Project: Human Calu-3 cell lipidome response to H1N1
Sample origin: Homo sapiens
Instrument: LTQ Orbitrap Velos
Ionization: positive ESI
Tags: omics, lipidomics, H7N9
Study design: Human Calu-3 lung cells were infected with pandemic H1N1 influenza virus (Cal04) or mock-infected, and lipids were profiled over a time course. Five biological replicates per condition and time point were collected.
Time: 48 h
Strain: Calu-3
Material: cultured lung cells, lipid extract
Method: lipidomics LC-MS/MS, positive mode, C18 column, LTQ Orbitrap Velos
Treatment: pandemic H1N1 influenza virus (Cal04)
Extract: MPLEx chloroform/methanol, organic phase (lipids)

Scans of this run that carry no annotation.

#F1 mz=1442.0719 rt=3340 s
m/z 706.044 / 1614, 706.750 / 10000, 707.670 / 9116, 708.765 / 3416, 718.444 / 509, 719.453 / 531, 720.509 / 2888, 721.703 / 2157, 722.499 / 793, 734.706 / 6743, 735.650 / 5913, 736.891 / 1106, 748.504 / 636, 749.581 / 2971, 820.819 / 634, 891.626 / 464, 918.285 / 1401, 919.791 / 1465, 920.744 / 878, 1301.154 / 508, 1312.832 / 659, 1382.073 / 1100

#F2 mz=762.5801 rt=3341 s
m/z 184.036 / 10000, 185.011 / 2820, 186.014 / 1075

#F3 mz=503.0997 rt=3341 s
m/z 221.109 / 1638, 281.053 / 10000, 298.968 / 393, 341.064 / 821, 415.061 / 4187, 443.348 / 269

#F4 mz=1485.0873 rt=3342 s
m/z 717.991 / 447, 718.632 / 8257, 719.747 / 386, 732.695 / 1272, 742.657 / 1006, 743.641 / 389, 744.713 / 1250, 756.639 / 213, 761.671 / 252, 767.686 / 336, 768.627 / 10000, 769.637 / 625, 782.663 / 1527, 794.778 / 243, 901.791 / 574, 951.704 / 745, 1427.183 / 515

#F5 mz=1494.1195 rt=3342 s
m/z 734.620 / 9736, 735.602 / 426, 748.654 / 1274, 760.611 / 10000, 761.705 / 471, 774.624 / 1517, 917.678 / 677, 943.805 / 649, 1435.108 / 664

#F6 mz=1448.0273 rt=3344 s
m/z 154.843 / 491, 161.901 / 543, 170.199 / 656, 184.070 / 10000, 236.953 / 558, 240.173 / 570, 281.047 / 1207, 299.053 / 642, 317.122 / 519, 544.783 / 524, 565.213 / 513, 579.152 / 503, 743.066 / 520, 767.341 / 574, 886.832 / 667, 946.127 / 642, 1191.282 / 737, 1192.815 / 619, 1262.966 / 974, 1263.309 / 1219, 1268.393 / 787, 1297.065 / 868

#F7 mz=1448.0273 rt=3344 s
m/z 361.356 / 920, 364.278 / 2096, 583.615 / 1170, 706.654 / 713, 724.518 / 10000, 744.726 / 477, 946.822 / 1700

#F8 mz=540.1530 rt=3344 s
m/z 149.042 / 8115, 150.041 / 2275, 151.039 / 6606, 167.053 / 1786, 169.049 / 1357, 223.076 / 1444, 281.047 / 2617, 282.047 / 2563, 283.044 / 8457, 284.044 / 2781, 285.041 / 2939, 299.057 / 2627, 300.058 / 2917, 301.054 / 10000, 302.055 / 3940, 303.052 / 4043, 346.968 / 2922, 347.969 / 1713, 348.966 / 2676, 361.020 / 1410, 363.019 / 1332, 419.026 / 3118

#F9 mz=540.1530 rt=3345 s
m/z 281.053 / 220, 282.047 / 258, 283.036 / 1065, 284.071 / 348, 285.031 / 513, 506.175 / 249, 507.136 / 3855, 522.219 / 551, 523.159 / 10000

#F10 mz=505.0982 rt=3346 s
m/z 147.063 / 623, 149.043 / 10000, 150.042 / 994, 151.039 / 3237, 167.053 / 2250, 221.081 / 1008, 223.079 / 764, 239.091 / 560, 281.046 / 2925, 282.047 / 1044, 283.044 / 3577, 299.057 / 4480, 300.058 / 1687, 301.055 / 4656, 327.959 / 456, 328.956 / 1266, 343.012 / 852, 344.971 / 1254, 345.971 / 1229, 346.969 / 3625, 361.021 / 1531, 417.028 / 2159

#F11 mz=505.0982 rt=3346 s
m/z 221.082 / 1270, 222.063 / 380, 223.041 / 906, 280.997 / 8052, 282.003 / 4016, 282.999 / 10000, 283.702 / 354, 299.140 / 220, 301.125 / 1014, 341.044 / 706, 342.104 / 703, 343.144 / 1329, 359.077 / 327, 415.282 / 790, 416.137 / 721, 417.005 / 7891, 417.754 / 580, 487.556 / 291

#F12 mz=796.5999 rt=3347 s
m/z 184.043 / 10000, 185.024 / 2734, 186.032 / 1624, 753.537 / 285
